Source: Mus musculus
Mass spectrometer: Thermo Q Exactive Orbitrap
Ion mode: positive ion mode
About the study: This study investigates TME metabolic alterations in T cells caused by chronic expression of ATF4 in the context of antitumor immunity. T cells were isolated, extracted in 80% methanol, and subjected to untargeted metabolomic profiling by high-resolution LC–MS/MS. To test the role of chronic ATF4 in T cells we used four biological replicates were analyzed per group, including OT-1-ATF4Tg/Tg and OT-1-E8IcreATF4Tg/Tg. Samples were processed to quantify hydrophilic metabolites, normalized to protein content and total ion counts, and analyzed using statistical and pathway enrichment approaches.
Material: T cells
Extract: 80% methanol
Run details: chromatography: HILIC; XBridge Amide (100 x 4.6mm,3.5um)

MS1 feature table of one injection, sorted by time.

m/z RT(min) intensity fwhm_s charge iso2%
98.9187 7.26 9.5e4 38 - -
226.1280 7.26 7.4e4 10 - -
284.2325 7.26 3.8e4 10 - -
231.0836 7.29 2.8e5 8 - -
247.0575 7.29 1.6e5 8 - -
123.0918 7.29 5.0e4 139 - -
118.1225 7.29 4.5e4 81 - -
154.8802 7.29 3.8e4 32 - -
243.2064 7.32 2.6e5 13 1 -
213.1958 7.32 1.7e5 13 - -
146.1173 7.32 1.1e5 18 - -
445.2326 7.32 1.1e5 12 - -
286.2485 7.32 3.2e4 22 - -
136.1120 7.35 3.9e5 13 - -
96.9218 7.35 3.4e5 40 - -
168.1017 7.35 1.5e5 10 - -
114.8926 7.35 1.4e5 42 - -
316.2720 7.35 8.6e4 8 - -
170.8542 7.35 7.9e4 35 - -
297.2897 7.35 5.5e4 12 - -
246.7839 7.35 4.9e4 32 - -
153.0659 7.35 3.9e4 163 - -
137.9483 7.35 3.9e4 60 - -
304.7421 7.35 3.2e4 20 - -
312.2276 7.35 3.1e4 17 - -
158.0922 7.35 3.1e4 17 - -
402.2115 7.37 2.9e5 10 1 -
130.0974 7.37 7.0e4 33 - -
172.8512 7.37 6.1e4 38 - -
153.0899 7.37 5.6e4 27 - -
187.1804 7.37 5.4e4 10 - -
116.1069 7.37 5.2e4 103 - -
244.7865 7.37 4.7e4 27 - -
121.9743 7.37 4.3e4 43 - -
230.8097 7.37 4.0e4 27 - -
137.0647 7.37 3.6e4 25 - -
190.0859 7.37 2.9e4 13 - -
270.1098 7.40 5.5e4 12 - -
431.3869 7.40 4.9e4 47 - -
186.8281 7.40 4.8e4 35 - -
188.8254 7.40 4.3e4 27 - -
228.8127 7.40 4.2e4 27 - -
214.1182 7.40 3.8e4 35 - -
239.2114 7.43 8.5e5 13 1 -
318.1904 7.43 2.5e5 10 1 -
222.0547 7.43 1.5e5 57 - -
200.0228 7.43 1.3e5 45 - -
206.0773 7.43 8.1e4 53 - -
84.0444 7.43 5.1e4 105 - -
319.3100 7.43 4.0e4 10 - -
104.1070 7.46 1.1e5 38 - -
274.2372 7.46 5.7e4 8 - -
140.0014 7.46 4.3e4 32 - -
117.1136 7.46 4.0e4 18 - -
434.3119 7.49 5.0e5 8 1 -
181.0283 7.49 4.6e5 52 - -
165.0509 7.49 2.7e5 52 - -
414.2147 7.49 1.6e5 7 - -
285.2166 7.49 1.3e5 18 - -
125.1074 7.49 8.9e4 28 - -
61.0286 7.49 7.9e4 145 - -
166.0934 7.49 7.1e4 52 - -
237.9785 7.49 6.1e4 33 - -
167.0483 7.49 4.8e4 45 - -
161.9927 7.49 4.4e4 25 - -
146.1708 7.49 4.2e4 8 - -
220.9411 7.49 4.1e4 27 - -
230.1859 7.49 2.9e4 15 - -
141.1387 7.49 2.8e4 18 - -
112.8957 7.51 6.2e5 38 - -
218.9430 7.51 2.6e5 32 - -
205.0969 7.51 2.5e5 28 - -
138.9383 7.51 2.3e5 38 - -
241.0492 7.51 2.2e5 50 - -
234.9168 7.51 1.4e5 25 - -
225.0717 7.51 1.1e5 33 - -
166.0794 7.51 7.3e4 28 - -
222.0048 7.51 6.4e4 27 - -
372.8140 7.51 4.4e4 10 - -
188.0703 7.51 4.4e4 32 - -
271.1650 7.51 4.4e4 27 - -
82.9449 7.51 3.1e4 20 - -
195.1491 7.51 2.9e4 33 - -
198.0871 7.54 1.6e5 10 - -
257.2221 7.54 1.2e5 13 - -
260.2461 7.54 7.4e4 12 - -
398.2405 7.54 4.3e4 20 - -
148.0967 7.57 4.6e5 20 1 -
188.1279 7.57 3.4e5 28 - -
94.9296 7.57 1.4e5 23 - -
132.1130 7.57 1.1e5 45 - -
196.1331 7.57 6.7e4 197 - -
247.1662 7.57 5.7e4 50 - -
184.1807 7.57 4.6e4 45 - -
138.1277 7.57 4.6e4 70 - -
153.1383 7.57 3.3e4 13 - -
105.0699 7.57 3.1e4 23 - -
202.1548 7.60 3.8e5 43 - -
152.1434 7.60 1.2e5 42 - -
155.1543 7.60 8.9e4 15 - -
172.1694 7.60 4.6e4 15 - -
118.0933 7.60 3.9e4 40 - -
126.0913 7.60 3.5e4 13 - -
118.0717 7.60 3.3e4 33 - -
216.1421 7.60 2.8e4 23 - -
176.1392 7.63 2.4e5 28 - -
246.1809 7.63 1.1e5 22 - -
180.1017 7.63 6.4e4 23 - -
60.0640 7.63 5.3e4 57 - -
216.1956 7.63 4.5e4 13 - -
196.9611 7.63 3.2e4 18 - -
236.1390 7.63 2.8e4 13 - -
132.1060 7.65 6.9e5 43 - -
326.2796 7.65 1.5e5 12 - -
201.1596 7.65 3.6e4 62 - -
140.0816 7.65 3.3e4 17 - -
173.1647 7.68 1.3e5 12 - -
160.9013 7.68 1.2e5 25 - -
219.0972 7.68 5.1e4 7 - -
189.1020 7.68 4.2e4 22 - -
152.8882 7.68 4.0e4 22 - -
135.0845 7.68 3.4e4 20 - -
225.1958 7.71 4.9e5 13 1 -
118.0818 7.71 1.6e5 38 - -
144.9271 7.71 9.6e4 23 - -
209.0919 7.71 8.6e4 305 - -
132.0965 7.74 7.5e5 22 - -
202.9690 7.74 2.4e5 30 - -
192.0394 7.74 1.4e5 33 - -
208.0134 7.74 1.1e5 23 - -
208.1807 7.74 1.1e5 15 - -
223.1803 7.74 9.9e4 15 - -
166.0788 7.74 7.3e4 222 - -
176.0656 7.74 6.1e4 32 - -
180.9872 7.74 5.8e4 82 - -
204.1422 7.74 5.4e4 48 - -
245.2333 7.74 4.4e4 48 - -
184.0453 7.74 4.4e4 37 - -
182.0312 7.74 3.9e4 33 - -
137.9435 7.74 3.9e4 33 - -
187.1439 7.74 3.4e4 15 - -
95.0604 7.76 8.0e5 62 - -
132.0660 7.76 1.6e5 35 - -
271.2011 7.76 9.5e4 23 - -
631.5363 7.76 7.0e4 10 - -
198.1487 7.76 2.9e4 8 - -
128.0707 7.79 7.1e5 40 - -
189.9875 7.79 5.4e5 7 - -
205.9614 7.79 4.7e5 7 - -
316.2720 7.79 4.1e5 13 2 -
319.0297 7.79 2.7e5 5 - -
132.0846 7.79 1.6e5 38 - -
174.0137 7.79 1.6e5 5 - -
341.0115 7.79 1.1e5 7 - -
204.2261 7.79 9.1e4 30 - -
207.9981 7.79 8.9e4 7 - -
372.9591 7.79 7.0e4 10 - -
213.1596 7.79 5.6e4 48 - -
146.1710 7.79 5.2e4 20 - -
314.2067 7.79 4.8e4 17 - -
213.2072 7.79 4.4e4 33 - -
175.1188 7.79 4.1e4 37 - -
122.0635 7.79 3.9e4 32 - -
133.1103 7.79 3.6e4 23 - -
135.1012 7.79 3.4e4 10 - -
168.0921 7.79 3.3e4 32 - -
90.1107 7.79 3.3e4 8 - -
203.1581 7.79 3.2e4 33 - -
189.0868 7.82 4.9e4 10 - -
273.2169 7.85 1.6e5 18 - -
176.0917 7.85 9.4e4 222 - -
260.2217 7.85 6.3e4 10 - -
295.2487 7.85 3.8e4 8 - -
228.1704 7.88 3.5e5 8 - -
517.4694 7.88 2.9e5 12 1 -
373.3058 7.88 2.6e5 12 2 -
285.2167 7.88 1.4e5 13 - -
132.1175 7.88 1.2e5 22 - -
255.1701 7.88 1.1e5 22 - -
132.1132 7.88 9.9e4 28 - -
386.2464 7.88 8.7e4 17 - -
166.0803 7.88 6.5e4 27 - -
292.2378 7.88 5.9e4 12 - -
243.2064 7.88 5.1e4 10 - -
326.2430 7.88 4.8e4 10 - -
252.1821 7.88 4.5e4 15 - -
139.0975 7.88 4.4e4 47 - -
282.2170 7.88 4.1e4 8 - -
230.1859 7.88 4.0e4 10 - -
231.1238 7.88 3.9e4 18 - -
227.1750 7.88 3.8e4 10 - -
215.1752 7.90 1.8e5 10 - -
302.2566 7.90 1.5e5 8 - -
177.1022 7.90 1.5e5 10 - -
160.0754 7.90 1.4e5 12 - -
263.9200 7.90 6.0e4 33 - -
128.1069 7.90 6.0e4 82 - -
121.0687 7.90 5.6e4 166 - -
106.0685 7.90 3.8e4 30 - -
156.0656 7.90 3.8e4 28 - -
229.1908 7.93 6.4e5 8 1 -
309.2642 7.93 5.4e5 10 2 -
284.2327 7.93 2.4e5 10 - -
236.1488 7.93 1.6e5 17 - -
225.2322 7.93 1.3e5 12 - -
533.4054 7.93 1.3e5 10 - -
617.5205 7.93 1.0e5 8 - -
183.1492 7.93 9.9e4 12 - -
139.0863 7.93 9.5e4 214 - -
301.2117 7.93 8.6e4 15 - -
421.3781 7.93 8.3e4 10 - -
345.2744 7.93 8.3e4 12 - -
315.7801 7.93 7.5e4 12 - -
311.2323 7.93 7.4e4 18 - -
298.2486 7.93 6.7e4 12 - -
216.1704 7.93 6.1e4 17 - -
247.9461 7.93 5.6e4 17 - -
352.7841 7.93 4.7e4 8 - -
191.1025 7.93 4.7e4 60 - -
366.2982 7.96 4.2e5 12 2 -
359.2903 7.96 2.2e5 22 2 -
397.3334 7.96 2.1e5 10 1 32
146.1174 7.96 1.6e5 18 - -
213.1960 7.96 1.6e5 10 - -
252.2431 7.96 1.5e5 8 - -
211.1801 7.96 1.4e5 8 - -
270.2170 7.96 8.2e4 12 - -
227.2479 7.96 8.2e4 10 - -
242.1858 7.96 7.5e4 8 - -
283.2011 7.96 5.6e4 27 - -
190.0973 7.96 4.5e4 93 - -
159.1683 7.96 4.2e4 45 - -
122.0964 7.99 7.6e5 17 1 -
172.1695 7.99 2.3e5 10 - -
166.0724 7.99 8.1e4 15 - -
250.1912 7.99 6.0e4 10 - -
181.1822 7.99 5.4e4 18 - -
126.0741 7.99 3.8e4 37 - -
197.0918 7.99 3.6e4 30 - -
154.1225 7.99 3.3e4 87 - -
241.1907 8.01 6.6e5 8 1 -
158.1175 8.01 4.6e5 20 - -
185.1548 8.01 2.3e5 7 - -
257.2220 8.01 2.2e5 13 - -
316.2588 8.01 1.5e5 7 - -
287.2325 8.01 8.6e4 12 - -
256.2019 8.01 6.6e4 27 - -
183.0843 8.01 4.7e4 15 - -
120.1018 8.01 4.4e4 17 - -
256.1748 8.01 3.4e4 32 - -
160.1159 8.04 5.6e4 8 - -
187.1804 8.04 4.2e4 7 - -
228.1955 8.04 3.8e4 43 - -
126.0913 8.04 3.6e4 17 - -
157.1700 8.04 3.3e4 37 - -
75.0634 8.04 3.3e4 22 - -
132.0969 8.07 7.1e5 40 - -
186.1621 8.07 3.9e5 10 - -
123.1168 8.07 2.9e5 10 - -
405.2983 8.07 1.7e5 7 - -
174.1317 8.07 9.8e4 28 - -
168.1384 8.07 9.4e4 8 - -
279.1943 8.07 7.0e4 8 - -
188.2006 8.07 6.3e4 143 - -
112.0756 8.07 6.0e4 27 - -
156.1383 8.07 5.5e4 22 - -
195.0763 8.07 4.4e4 163 - -
135.1013 8.07 4.4e4 33 - -
216.1591 8.07 4.3e4 22 - -
185.1715 8.10 3.6e5 12 - -
560.4161 8.10 1.9e5 12 - -
132.0851 8.10 1.4e5 10 - -
243.2176 8.10 1.2e5 10 - -
118.0919 8.10 1.0e5 32 - -
80.9478 8.10 8.3e4 33 - -
132.0607 8.10 6.9e4 57 - -
211.1074 8.10 6.0e4 62 - -
152.1067 8.10 4.0e4 23 - -
121.9743 8.10 3.8e4 18 - -
170.8543 8.10 3.6e4 28 - -
236.1391 8.10 3.5e4 12 - -
172.8512 8.10 3.5e4 15 - -
212.1390 8.10 3.4e4 17 - -
239.1389 8.10 3.0e4 12 - -
78.9557 8.12 1.4e5 38 - -
352.2825 8.12 9.9e4 10 - -
128.0818 8.12 8.7e4 15 - -
176.8751 8.12 6.0e4 23 - -
111.0916 8.12 5.9e4 18 - -
293.2429 8.12 5.2e4 7 - -
222.0046 8.12 4.6e4 37 - -
202.1436 8.12 4.5e4 27 - -
184.1808 8.12 4.0e4 30 - -
215.1024 8.12 3.7e4 23 - -
301.2844 8.15 5.9e5 10 1 -
118.0821 8.15 2.1e5 20 - -
449.3482 8.15 1.9e5 8 - -
133.0314 8.15 1.6e5 471 - -
418.3631 8.15 8.9e4 8 - -
269.2220 8.15 7.7e4 10 - -
224.1392 8.15 6.2e4 161 - -
247.9460 8.15 5.1e4 7 - -
184.1080 8.15 4.5e4 17 - -
106.9716 8.15 4.3e4 7 - -
218.1209 8.15 3.9e4 28 - -
214.1183 8.15 3.7e4 33 - -
342.1804 8.15 3.4e4 12 - -
114.0549 8.15 3.2e4 12 - -
271.2376 8.18 5.6e5 10 1 -
214.1911 8.18 4.1e5 7 - -
144.1018 8.18 3.9e5 22 - -
255.2428 8.18 3.4e5 23 1 -
361.3570 8.18 3.3e5 22 1 -
201.1596 8.18 3.1e5 15 - -
237.2322 8.18 2.2e5 27 - -
166.1071 8.18 1.3e5 15 - -
264.2429 8.18 1.3e5 25 - -
158.0401 8.18 6.7e4 15 - -
372.2306 8.18 6.1e4 18 - -
178.0861 8.18 5.1e4 15 - -
318.2382 8.18 4.7e4 8 - -
154.0973 8.18 4.5e4 115 - -
237.9784 8.18 4.0e4 10 - -
190.1265 8.18 4.0e4 35 - -
83.0627 8.18 3.9e4 13 - -
388.3162 8.21 1.0e5 8 - -
224.1755 8.21 4.5e4 8 - -
222.1234 8.21 3.2e4 32 - -
118.0828 8.24 1.8e5 15 - -
168.1131 8.24 6.7e4 8 - -
315.0171 8.24 6.1e4 18 - -
118.0933 8.24 5.4e4 52 - -
166.0801 8.24 5.1e4 13 - -
222.0136 8.24 3.1e4 12 - -
140.0681 8.26 5.4e5 18 - -
118.1225 8.26 3.9e5 5 - -
157.0453 8.26 5.4e4 15 - -
238.2355 8.26 3.8e4 15 - -
278.0648 8.26 3.3e4 7 - -
256.1750 8.26 3.1e4 8 - -
241.1907 8.29 2.8e5 8 - -
118.0818 8.29 2.4e5 28 - -
434.3119 8.29 2.0e5 20 - -
174.1489 8.29 1.7e5 10 - -
332.2537 8.29 1.6e5 7 - -
144.9272 8.29 1.4e5 30 - -
102.0913 8.29 1.2e5 107 - -
375.2483 8.29 9.7e4 12 - -
235.1648 8.29 8.5e4 15 - -
263.2437 8.29 8.0e4 17 - -
283.0694 8.29 7.1e4 13 - -
273.2281 8.29 6.2e4 18 - -
99.0917 8.29 5.7e4 77 - -
120.0928 8.29 5.3e4 37 - -
118.1008 8.29 5.3e4 48 - -
372.3212 8.29 5.1e4 10 - -
512.4886 8.29 4.8e4 13 - -
177.1363 8.29 4.8e4 17 - -
279.0587 8.29 4.0e4 10 - -
231.1335 8.29 3.5e4 22 - -
105.0699 8.29 3.0e4 15 - -
126.0217 8.32 2.7e5 5 - -
251.1961 8.32 1.8e5 8 - -
299.0433 8.32 1.5e5 17 - -
119.0833 8.32 1.1e5 40 - -
128.9537 8.32 5.0e4 27 - -
187.1440 8.32 4.4e4 37 - -
169.0606 8.32 3.2e4 18 - -
138.9196 8.32 3.2e4 27 - -
160.9013 8.35 1.5e5 33 - -
141.1023 8.35 9.7e4 275 - -
153.1384 8.35 3.7e4 12 - -
108.0808 8.37 1.1e5 12 - -
97.0760 8.37 7.0e4 234 - -
223.1438 8.37 2.9e4 17 - -
128.0706 8.40 6.1e5 40 - -
104.1070 8.40 4.1e5 17 - -
267.1945 8.40 1.4e5 8 - -
174.1618 8.40 1.4e5 10 - -
548.4166 8.40 1.2e5 12 1 -
275.1962 8.40 5.5e4 12 - -
310.2485 8.40 5.2e4 7 - -
297.2276 8.40 4.9e4 7 - -
60.0639 8.40 4.0e4 28 - -
130.1228 8.40 3.5e4 22 - -
124.0759 8.40 3.1e4 13 - -
88.1121 8.43 1.9e5 298 - -
75.0553 8.43 9.4e4 280 - -
106.0685 8.43 4.5e4 40 - -
133.1103 8.43 4.1e4 20 - -
176.1182 8.43 3.9e4 23 - -
300.2277 8.43 3.4e4 10 - -
150.0758 8.43 2.9e4 20 - -
185.9596 8.46 5.1e5 33 - -
169.9857 8.46 2.0e5 33 - -
215.2228 8.46 1.2e5 25 - -
348.9296 8.46 1.0e5 12 - -
211.0122 8.46 6.5e4 28 - -
332.9557 8.46 6.5e4 30 - -
183.0844 8.46 6.5e4 27 - -
